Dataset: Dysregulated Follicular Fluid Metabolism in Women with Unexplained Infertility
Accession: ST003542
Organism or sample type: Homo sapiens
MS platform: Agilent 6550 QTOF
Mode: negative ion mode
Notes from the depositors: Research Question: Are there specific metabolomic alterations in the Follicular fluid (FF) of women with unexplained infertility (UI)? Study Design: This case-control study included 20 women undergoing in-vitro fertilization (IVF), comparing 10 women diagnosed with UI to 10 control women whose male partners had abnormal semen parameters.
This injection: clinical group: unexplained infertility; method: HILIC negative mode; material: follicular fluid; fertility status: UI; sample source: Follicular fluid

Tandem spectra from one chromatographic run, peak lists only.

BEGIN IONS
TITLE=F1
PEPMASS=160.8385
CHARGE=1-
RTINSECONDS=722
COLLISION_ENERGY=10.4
101.023 26
117.024 40
117.051 20
118.021 13
160.838 100
END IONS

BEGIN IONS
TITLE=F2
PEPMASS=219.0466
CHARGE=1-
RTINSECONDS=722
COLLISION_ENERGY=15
102.027 9
113.018 10
115.033 14
129.020 18
141.016 15
148.979 12
159.021 15
166.864 43
168.857 16
183.025 11
201.830 100
203.825 22
205.051 15
219.045 76
END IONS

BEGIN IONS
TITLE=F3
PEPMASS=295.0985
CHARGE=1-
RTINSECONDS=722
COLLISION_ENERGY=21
101.020 15
111.005 28
113.022 17
115.035 100
119.021 12
119.032 16
122.022 10
133.048 10
205.031 19
214.053 11
251.049 9
251.076 24
252.076 10
295.099 31
END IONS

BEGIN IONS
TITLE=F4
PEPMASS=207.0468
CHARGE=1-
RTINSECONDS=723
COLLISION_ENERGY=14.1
101.041 97
113.021 100
115.002 66
117.016 13
117.972 11
129.016 24
132.909 26
163.858 54
192.959 25
207.050 82
END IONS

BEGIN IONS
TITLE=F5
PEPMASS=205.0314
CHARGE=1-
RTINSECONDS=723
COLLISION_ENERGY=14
111.005 17
113.022 25
114.999 61
116.018 19
124.990 21
125.022 100
126.020 16
131.029 63
144.063 20
150.988 20
161.043 47
161.064 15
165.016 14
205.031 26
END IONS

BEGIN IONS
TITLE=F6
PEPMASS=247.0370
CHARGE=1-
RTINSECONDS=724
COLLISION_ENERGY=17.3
101.041 75
107.046 37
110.021 40
113.021 39
126.056 61
129.012 61
135.053 83
141.009 49
149.046 34
162.033 43
192.960 100
210.968 77
228.828 31
232.993 60
END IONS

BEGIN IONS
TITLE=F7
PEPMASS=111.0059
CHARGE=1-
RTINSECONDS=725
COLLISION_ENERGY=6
111.006 100
END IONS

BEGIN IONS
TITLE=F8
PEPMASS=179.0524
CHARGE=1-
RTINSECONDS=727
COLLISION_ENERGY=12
134.901 14
134.957 18
140.930 6
161.043 31
179.053 100
END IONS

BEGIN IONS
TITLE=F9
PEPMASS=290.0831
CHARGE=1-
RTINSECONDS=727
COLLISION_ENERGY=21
110.058 4
112.002 2
119.014 6
127.054 2
128.032 100
129.034 11
154.046 5
168.053 2
170.043 5
172.055 3
200.050 8
200.089 2
END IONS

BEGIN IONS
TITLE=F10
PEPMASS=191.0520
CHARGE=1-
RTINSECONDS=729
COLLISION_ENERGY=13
101.013 78
101.022 100
102.026 34
111.043 26
115.055 29
129.015 22
136.933 14
147.013 12
147.064 14
149.992 12
150.033 19
158.839 37
160.835 31
191.052 91
END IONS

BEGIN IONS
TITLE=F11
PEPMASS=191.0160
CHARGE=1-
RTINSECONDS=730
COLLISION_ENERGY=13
101.021 100
102.024 8
111.040 16
120.008 7
127.023 12
129.012 10
147.026 8
147.063 49
148.068 11
158.840 23
159.011 8
160.838 7
175.047 19
191.014 6
END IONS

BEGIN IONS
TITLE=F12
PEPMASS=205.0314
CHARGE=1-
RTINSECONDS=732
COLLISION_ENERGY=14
100.032 6
113.021 21
117.002 3
117.014 5
125.022 100
126.024 23
128.007 5
129.012 6
131.027 15
143.033 6
144.043 3
161.024 15
205.030 23
END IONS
